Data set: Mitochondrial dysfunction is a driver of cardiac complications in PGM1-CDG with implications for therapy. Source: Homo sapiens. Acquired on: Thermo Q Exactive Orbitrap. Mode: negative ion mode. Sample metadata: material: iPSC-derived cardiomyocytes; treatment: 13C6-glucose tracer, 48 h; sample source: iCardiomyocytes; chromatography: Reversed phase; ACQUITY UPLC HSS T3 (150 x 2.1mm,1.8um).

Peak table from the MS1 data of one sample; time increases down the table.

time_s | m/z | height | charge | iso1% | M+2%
103 | 101.934 | 7.2e5 | - | - | -
104 | 99.926 | 2.1e6 | - | - | -
104 | 296.134 | 1.1e6 | 1 | 11 | -
104 | 128.950 | 6.7e5 | - | - | -
104 | 130.944 | 1.3e7 | 1 | 1 | 3
104 | 116.072 | 9.7e6 | 1 | 6 | -
104 | 158.939 | 2.2e6 | - | - | -
104 | 113.926 | 1.7e6 | - | - | -
104 | 131.944 | 1.6e6 | 1 | 8 | -
104 | 117.919 | 9.0e5 | - | - | -
104 | 133.924 | 5.3e5 | - | - | -
105 | 160.936 | 1.2e6 | - | - | -
105 | 174.934 | 6.6e5 | - | - | -
106 | 151.026 | 5.1e5 | - | - | -
106 | 130.944 | 1.1e7 | - | - | -
106 | 158.119 | 3.2e6 | 1 | 9 | -
106 | 121.030 | 3.1e6 | - | - | -
106 | 122.025 | 2.1e6 | - | - | -
106 | 99.009 | 5.7e5 | - | - | -
106 | 174.114 | 5.1e5 | - | - | -
107 | 159.939 | 5.0e5 | - | - | -
107 | 328.106 | 4.4e5 | - | - | -
107 | 116.072 | 8.8e6 | - | - | -
107 | 134.047 | 5.1e5 | - | - | -
109 | 119.035 | 4.7e6 | - | - | -
111 | 94.030 | 1.5e6 | - | - | -
112 | 140.012 | 4.0e6 | - | - | -
113 | 180.067 | 3.6e6 | - | - | -
113 | 217.003 | 2.0e6 | - | - | -
113 | 293.031 | 5.0e5 | - | - | -
113 | 141.017 | 1.4e7 | - | - | -
113 | 116.929 | 7.1e6 | - | - | -
113 | 156.991 | 1.4e6 | - | - | -
116 | 140.012 | 4.9e6 | - | - | -
117 | 235.978 | 7.2e5 | - | - | -
118 | 291.988 | 1.2e6 | 1 | 9 | -
118 | 263.993 | 4.3e5 | - | - | -
118 | 140.012 | 5.6e6 | - | - | -
118 | 411.935 | 7.1e5 | 1 | 7 | 44
120 | 232.975 | 1.1e6 | - | - | -
121 | 119.035 | 4.5e6 | - | - | -
121 | 412.933 | 5.0e5 | - | - | -
122 | 140.012 | 6.7e6 | - | - | -
122 | 116.929 | 6.2e6 | - | - | -
122 | 370.922 | 5.4e5 | - | - | -
123 | 369.924 | 4.6e5 | - | - | -
125 | 119.035 | 3.8e6 | - | - | -
125 | 235.979 | 6.4e5 | - | - | -
126 | 116.929 | 6.4e6 | - | - | -
127 | 140.012 | 6.6e6 | - | - | -
128 | 235.979 | 6.1e5 | - | - | -
130 | 141.017 | 1.1e7 | - | - | -
130 | 116.929 | 7.3e6 | - | - | -
130 | 148.044 | 2.5e6 | - | - | -
132 | 155.002 | 2.2e6 | - | - | -
134 | 235.979 | 5.9e5 | - | - | -
135 | 119.035 | 4.6e6 | - | - | -
137 | 130.087 | 4.4e6 | - | - | -
137 | 141.017 | 9.9e6 | - | - | -
137 | 140.012 | 6.2e6 | - | - | -
137 | 115.921 | 3.3e6 | - | - | -
137 | 249.978 | 2.5e6 | - | - | -
137 | 207.967 | 7.6e5 | - | - | -
140 | 116.929 | 7.0e6 | - | - | -
141 | 235.979 | 7.4e5 | - | - | -
142 | 116.929 | 6.8e6 | - | - | -
142 | 140.012 | 5.8e6 | - | - | -
143 | 141.017 | 9.4e6 | - | - | -
144 | 119.035 | 3.7e6 | - | - | -
151 | 235.979 | 7.2e5 | - | - | -
155 | 116.929 | 7.4e6 | - | - | -
156 | 121.030 | 2.2e6 | - | - | -
159 | 119.035 | 4.0e6 | - | - | -
159 | 96.970 | 8.1e5 | - | - | -
160 | 141.017 | 8.6e6 | - | - | -
161 | 235.979 | 6.5e5 | - | - | -
163 | 116.929 | 6.8e6 | - | - | -
163 | 180.067 | 3.2e6 | - | - | -
163 | 307.047 | 1.7e6 | 1 | 10 | -
163 | 212.090 | 1.0e6 | 1 | 8 | -
163 | 306.049 | 8.9e5 | 1 | 8 | 36
164 | 141.017 | 9.3e6 | - | - | -
167 | 249.978 | 1.7e6 | - | - | -
168 | 141.017 | 8.9e6 | - | - | -
171 | 141.017 | 9.1e6 | - | - | -
172 | 140.012 | 4.7e6 | - | - | -
173 | 141.017 | 9.7e6 | - | - | -
173 | 180.067 | 4.2e6 | 1 | 10 | -
173 | 122.025 | 1.6e6 | - | - | -
173 | 94.030 | 1.2e6 | - | - | -
179 | 119.035 | 4.8e6 | - | - | -
182 | 140.012 | 5.1e6 | - | - | -
183 | 119.035 | 3.6e6 | - | - | -
186 | 140.012 | 5.2e6 | - | - | -
189 | 119.035 | 3.7e6 | - | - | -
190 | 116.929 | 7.9e6 | - | - | -
190 | 140.012 | 4.9e6 | - | - | -
190 | 115.921 | 3.0e6 | - | - | -
192 | 235.979 | 6.0e5 | - | - | -
193 | 141.017 | 9.2e6 | - | - | -
197 | 115.921 | 3.3e6 | - | - | -
198 | 141.017 | 9.9e6 | - | - | -
198 | 119.035 | 4.3e6 | - | - | -
198 | 155.002 | 2.4e6 | - | - | -
199 | 116.929 | 9.2e6 | - | - | -
200 | 116.929 | 8.2e6 | - | - | -
201 | 141.017 | 7.8e6 | - | - | -
207 | 119.035 | 3.7e6 | - | - | -
213 | 222.015 | 7.4e5 | - | - | -
214 | 140.012 | 1.0e7 | - | - | -
214 | 141.017 | 8.5e6 | - | - | -
216 | 140.012 | 1.1e7 | 1 | 1 | -
216 | 116.929 | 1.0e7 | - | - | -
216 | 141.017 | 9.8e6 | - | - | -
216 | 119.035 | 4.2e6 | - | - | -
217 | 78.959 | 8.1e5 | - | - | -
218 | 140.012 | 9.5e6 | - | - | -
219 | 116.929 | 1.1e7 | - | - | -
223 | 96.970 | 1.2e6 | - | - | -
224 | 141.017 | 8.4e6 | - | - | -
227 | 141.017 | 8.6e6 | - | - | -
228 | 119.035 | 4.0e6 | - | - | -
230 | 141.017 | 9.2e6 | - | - | -
231 | 116.929 | 9.5e6 | - | - | -
231 | 242.080 | 2.4e6 | 1 | 8 | -
231 | 168.043 | 1.0e6 | 1 | 4 | -
232 | 141.017 | 1.0e7 | - | - | -
233 | 116.929 | 8.6e6 | - | - | -
234 | 119.035 | 4.3e6 | - | - | -
234 | 121.030 | 1.9e6 | - | - | -
235 | 140.012 | 4.4e6 | - | - | -
236 | 140.012 | 4.1e6 | - | - | -
236 | 116.929 | 8.8e6 | - | - | -
240 | 116.929 | 9.4e6 | - | - | -
240 | 114.056 | 1.8e6 | - | - | -
244 | 121.030 | 1.9e6 | - | - | -
246 | 141.017 | 1.1e7 | - | - | -
246 | 116.929 | 9.5e6 | - | - | -
247 | 119.035 | 3.9e6 | - | - | -
247 | 140.012 | 3.2e6 | - | - | -
249 | 116.929 | 8.3e6 | - | - | -
249 | 119.035 | 4.8e6 | - | - | -
252 | 141.017 | 9.7e6 | - | - | -
253 | 141.017 | 1.1e7 | - | - | -
258 | 141.017 | 1.0e7 | - | - | -
264 | 141.017 | 1.1e7 | - | - | -
269 | 119.035 | 3.9e6 | - | - | -
270 | 116.929 | 8.5e6 | - | - | -
272 | 119.035 | 3.9e6 | - | - | -
275 | 141.017 | 8.3e6 | - | - | -
278 | 141.017 | 1.1e7 | - | - | -
278 | 116.929 | 8.7e6 | - | - | -
278 | 155.002 | 2.8e6 | - | - | -
282 | 119.035 | 5.0e6 | - | - | -
282 | 141.017 | 1.2e7 | - | - | -
288 | 146.046 | 1.1e6 | - | - | -
290 | 141.017 | 1.0e7 | - | - | -
293 | 146.046 | 1.9e6 | - | - | -
294 | 119.035 | 4.4e6 | - | - | -
295 | 146.046 | 3.1e6 | - | - | -
296 | 116.929 | 9.8e6 | - | - | -
302 | 146.046 | 6.4e6 | - | - | -
302 | 119.035 | 4.3e6 | - | - | -
302 | 115.921 | 3.2e6 | - | - | -
306 | 116.929 | 8.9e6 | - | - | -
309 | 146.046 | 7.9e6 | - | - | -
311 | 119.035 | 3.9e6 | - | - | -
312 | 156.103 | 2.7e6 | - | - | -
312 | 156.013 | 2.4e6 | - | - | -
312 | 114.056 | 2.3e6 | - | - | -
313 | 116.929 | 1.0e7 | - | - | -
314 | 141.017 | 1.3e7 | - | - | -
315 | 146.046 | 9.6e6 | - | - | -
315 | 119.035 | 4.4e6 | - | - | -
316 | 146.046 | 8.6e6 | - | - | -
318 | 141.017 | 1.3e7 | - | - | -
319 | 119.035 | 4.3e6 | - | - | -
321 | 156.103 | 3.6e6 | 1 | 9 | -
322 | 141.017 | 1.2e7 | - | - | -
325 | 146.046 | 1.2e7 | - | - | -
330 | 146.046 | 1.3e7 | - | - | -
331 | 119.035 | 5.4e6 | - | - | -
332 | 146.046 | 1.3e7 | - | - | -
332 | 141.017 | 1.2e7 | - | - | -
336 | 115.921 | 2.6e6 | - | - | -
343 | 116.929 | 1.2e7 | - | - | -
343 | 119.035 | 5.5e6 | - | - | -
343 | 115.921 | 2.9e6 | - | - | -
343 | 211.929 | 4.4e5 | - | - | -
344 | 146.046 | 1.6e7 | - | - | -
345 | 174.955 | 7.5e5 | - | - | -
345 | 221.958 | 2.3e6 | - | - | -
345 | 220.960 | 1.5e6 | - | - | -
345 | 177.968 | 1.4e6 | - | - | -
347 | 119.035 | 4.8e6 | - | - | -
351 | 164.072 | 8.8e6 | 1 | 11 | -
353 | 341.031 | 1.0e6 | 1 | 12 | -
353 | 246.075 | 6.5e5 | 1 | 15 | -
353 | 340.033 | 5.2e5 | - | - | -
355 | 119.035 | 4.4e6 | - | - | -
355 | 115.921 | 2.7e6 | - | - | -
358 | 119.035 | 5.3e6 | - | - | -
358 | 132.030 | 3.0e6 | - | - | -
358 | 115.921 | 2.7e6 | - | - | -
361 | 116.929 | 1.2e7 | - | - | -
362 | 141.017 | 1.3e7 | - | - | -
362 | 115.921 | 2.6e6 | - | - | -
363 | 132.030 | 3.5e6 | - | - | -
363 | 189.052 | 4.9e5 | - | - | -
364 | 119.035 | 5.0e6 | - | - | -
366 | 160.062 | 3.3e6 | 1 | 7 | -
367 | 141.017 | 1.4e7 | - | - | -
369 | 132.030 | 4.5e6 | - | - | -
369 | 115.921 | 3.0e6 | - | - | -
370 | 141.017 | 1.4e7 | - | - | -
370 | 99.009 | 6.7e5 | - | - | -
370 | 317.976 | 2.6e6 | - | - | -
370 | 316.978 | 2.1e6 | - | - | -
370 | 271.940 | 2.0e6 | - | - | -
371 | 222.956 | 5.5e5 | - | - | -
373 | 116.929 | 1.5e7 | - | - | -
373 | 128.035 | 2.8e6 | - | - | -
373 | 208.950 | 2.6e6 | - | - | -
373 | 127.001 | 2.3e6 | - | - | -
373 | 303.961 | 1.0e6 | 1 | 8 | -
373 | 213.908 | 9.0e5 | - | - | -
373 | 302.963 | 7.0e5 | - | - | -
373 | 223.020 | 6.7e5 | - | - | -
373 | 140.986 | 4.7e5 | - | - | -
375 | 132.030 | 5.2e6 | - | - | -
376 | 128.035 | 3.0e6 | - | - | -
377 | 300.127 | 8.5e5 | 1 | 12 | -
377 | 318.974 | 8.1e5 | - | - | -
378 | 119.035 | 5.7e6 | - | - | -
378 | 94.981 | 5.5e5 | - | - | -
378 | 128.035 | 3.8e6 | - | - | -
378 | 115.921 | 2.9e6 | - | - | -
380 | 212.075 | 1.0e7 | - | - | -
380 | 132.030 | 6.6e6 | - | - | -
380 | 114.056 | 2.2e6 | - | - | -
380 | 250.031 | 5.7e5 | - | - | -
380 | 212.910 | 4.4e5 | - | - | -
381 | 116.929 | 1.5e7 | - | - | -
381 | 128.035 | 5.4e6 | - | - | -
381 | 248.969 | 5.7e5 | - | - | -
381 | 344.987 | 4.7e5 | - | - | -
382 | 119.035 | 4.9e6 | - | - | -
383 | 102.056 | 5.8e6 | - | - | -
383 | 146.043 | 6.4e5 | - | - | -
383 | 147.049 | 7.3e6 | - | - | -
384 | 128.035 | 1.4e7 | - | - | -
387 | 119.035 | 5.1e6 | - | - | -
388 | 102.056 | 1.2e7 | 1 | 4 | -
388 | 244.022 | 8.6e5 | 1 | 7 | -
388 | 245.971 | 4.7e6 | - | - | -
388 | 115.921 | 3.4e6 | - | - | -
388 | 215.960 | 7.4e5 | - | - | -
388 | 191.020 | 4.7e5 | - | - | -
389 | 293.099 | 1.7e6 | 1 | 12 | -
390 | 246.971 | 4.7e5 | 1 | 20 | -
390 | 315.080 | 5.4e6 | 1 | 12 | -
390 | 183.971 | 2.1e6 | 1 | 5 | -
390 | 146.043 | 1.8e6 | 1 | 5 | -
391 | 350.015 | 2.9e6 | 1 | 11 | -
391 | 349.018 | 1.7e6 | - | - | -
391 | 201.981 | 1.1e6 | - | - | -
391 | 351.013 | 6.8e5 | - | - | -
391 | 194.906 | 8.3e5 | - | - | -
392 | 147.049 | 1.3e7 | - | - | -
393 | 128.035 | 1.4e7 | - | - | -
394 | 132.030 | 7.7e6 | - | - | -
394 | 119.035 | 6.8e6 | - | - | -
394 | 101.024 | 3.0e6 | - | - | -
394 | 98.025 | 1.6e6 | - | - | -
395 | 337.062 | 6.2e5 | 1 | 13 | -
395 | 371.000 | 4.4e5 | - | - | -
397 | 102.056 | 8.6e6 | - | - | -
397 | 263.982 | 1.2e6 | - | - | -
397 | 371.998 | 6.1e5 | 1 | 12 | -
397 | 262.984 | 3.6e6 | 1 | 8 | -
397 | 261.986 | 3.2e6 | - | - | -
398 | 168.028 | 3.2e6 | 1 | 5 | -
398 | 266.004 | 6.2e5 | - | - | -
398 | 132.030 | 1.2e7 | - | - | -
398 | 228.049 | 2.6e6 | 1 | 8 | -
399 | 117.019 | 1.3e6 | - | - | -
400 | 141.017 | 1.1e7 | - | - | -
401 | 235.961 | 6.1e5 | - | - | -
401 | 343.989 | 4.5e5 | - | - | -
402 | 344.987 | 5.1e5 | - | - | -
404 | 119.035 | 5.3e6 | - | - | -
404 | 250.031 | 6.2e5 | - | - | -
407 | 301.065 | 8.5e5 | 1 | 13 | -
418 | 119.035 | 7.0e6 | - | - | -
418 | 134.035 | 5.6e5 | - | - | -
419 | 88.040 | 1.9e6 | - | - | -
419 | 287.049 | 1.7e6 | 1 | 9 | -
419 | 251.989 | 5.3e5 | - | - | -
420 | 248.969 | 3.1e6 | 1 | 7 | -
420 | 236.015 | 1.1e6 | - | - | -
420 | 249.966 | 9.1e5 | - | - | -
420 | 115.004 | 8.8e5 | - | - | -
420 | 114.020 | 8.4e5 | - | - | -
420 | 154.012 | 5.9e5 | - | - | -
420 | 330.971 | 5.3e5 | - | - | -
422 | 247.971 | 2.3e6 | 1 | 7 | 9
422 | 132.028 | 4.6e5 | - | - | -
422 | 214.033 | 2.9e6 | 1 | 7 | -
422 | 221.945 | 9.9e5 | - | - | -
422 | 329.973 | 4.6e5 | - | - | -
431 | 115.921 | 3.9e6 | - | - | -
433 | 222.956 | 5.0e5 | - | - | -
441 | 132.067 | 5.0e5 | - | - | -
442 | 176.093 | 5.0e5 | - | - | -
442 | 119.035 | 6.0e6 | - | - | -
443 | 146.046 | 6.4e6 | - | - | -
443 | 221.958 | 2.2e6 | 1 | 7 | -
443 | 220.960 | 1.3e6 | - | - | -
445 | 177.968 | 1.4e6 | - | - | -
446 | 174.955 | 7.0e5 | - | - | -
446 | 202.987 | 4.5e5 | - | - | -
448 | 89.926 | 4.8e5 | - | - | -
451 | 119.035 | 5.8e6 | - | - | -
453 | 302.963 | 9.8e5 | - | - | -
455 | 303.961 | 1.7e6 | - | - | -
456 | 322.186 | 2.2e6 | - | - | -
456 | 353.943 | 6.4e5 | - | - | -
456 | 214.906 | 4.6e5 | - | - | -
458 | 271.940 | 4.2e6 | - | - | -
458 | 270.942 | 8.3e5 | - | - | -
458 | 411.935 | 4.4e5 | - | - | -
458 | 115.921 | 5.9e6 | - | - | -
458 | 140.108 | 2.3e6 | - | - | -
458 | 213.908 | 2.3e6 | - | - | -
460 | 236.980 | 4.3e5 | - | - | -
462 | 127.001 | 4.6e6 | - | - | -
463 | 115.921 | 6.7e6 | - | - | -
463 | 119.035 | 6.4e6 | - | - | -
463 | 94.981 | 1.9e6 | - | - | -
463 | 209.004 | 5.0e5 | - | - | -
464 | 184.896 | 6.1e5 | - | - | -
468 | 146.046 | 5.0e6 | - | - | -
468 | 119.035 | 6.5e6 | - | - | -
468 | 280.176 | 7.1e5 | 1 | 16 | -
470 | 98.061 | 5.2e5 | - | - | -
472 | 174.947 | 5.0e5 | - | - | -
473 | 115.921 | 6.8e6 | - | - | -
473 | 171.028 | 5.6e5 | - | - | -
474 | 236.977 | 1.5e6 | 1 | 22 | 14
474 | 72.993 | 4.7e5 | - | - | -
474 | 425.080 | 8.2e5 | 1 | 14 | -
474 | 280.168 | 6.8e5 | - | - | -
474 | 306.192 | 5.2e5 | - | - | -
476 | 354.176 | 4.9e5 | - | - | -
477 | 262.166 | 1.5e6 | - | - | -
477 | 154.087 | 7.8e5 | - | - | -
478 | 140.012 | 1.8e6 | 1 | 15 | -
478 | 212.910 | 1.2e6 | - | - | -
478 | 174.114 | 1.0e6 | - | - | -
478 | 186.885 | 5.4e5 | - | - | -
480 | 283.028 | 4.8e5 | - | - | -
481 | 155.002 | 1.1e7 | - | - | -
481 | 218.140 | 2.2e6 | - | - | -
481 | 145.062 | 1.3e6 | - | - | -
481 | 160.893 | 6.6e5 | - | - | -
481 | 318.979 | 6.4e5 | - | - | -
481 | 85.030 | 6.1e5 | - | - | -
481 | 217.003 | 4.6e6 | - | - | -
481 | 178.973 | 2.7e6 | - | - | -
481 | 156.895 | 5.7e5 | - | - | -
481 | 171.030 | 4.5e5 | - | - | -
482 | 236.971 | 1.3e7 | 1 | 7 | 1
482 | 223.020 | 3.0e6 | - | - | -
482 | 234.872 | 5.0e5 | - | - | -
482 | 130.087 | 4.5e5 | - | - | -
482 | 300.127 | 2.3e6 | - | - | -
482 | 75.009 | 1.9e6 | - | - | -
482 | 172.958 | 9.3e5 | - | - | -
482 | 299.006 | 7.1e5 | - | - | -
483 | 334.080 | 4.5e5 | - | - | -
484 | 185.043 | 2.3e6 | - | - | -
484 | 295.911 | 7.2e5 | - | - | -
484 | 316.121 | 5.4e5 | - | - | -
485 | 317.976 | 7.2e6 | - | - | -
485 | 158.119 | 6.6e6 | 1 | 8 | -
485 | 316.978 | 5.0e6 | - | - | -
485 | 208.950 | 4.8e6 | 1 | 5 | -
485 | 318.974 | 2.0e6 | - | - | -
485 | 238.969 | 1.9e6 | - | - | -
485 | 399.979 | 1.2e6 | 1 | 9 | -
485 | 156.991 | 1.1e6 | - | - | -
485 | 335.078 | 8.3e5 | 1 | 11 | -
485 | 240.871 | 8.1e5 | - | - | -
485 | 207.952 | 8.1e5 | - | - | -
485 | 175.962 | 6.7e5 | - | - | -
485 | 218.981 | 6.6e5 | - | - | -
485 | 219.979 | 6.0e5 | - | - | -
485 | 238.870 | 6.0e5 | - | - | -
485 | 237.871 | 5.2e5 | - | - | -
485 | 240.968 | 5.1e5 | - | - | -
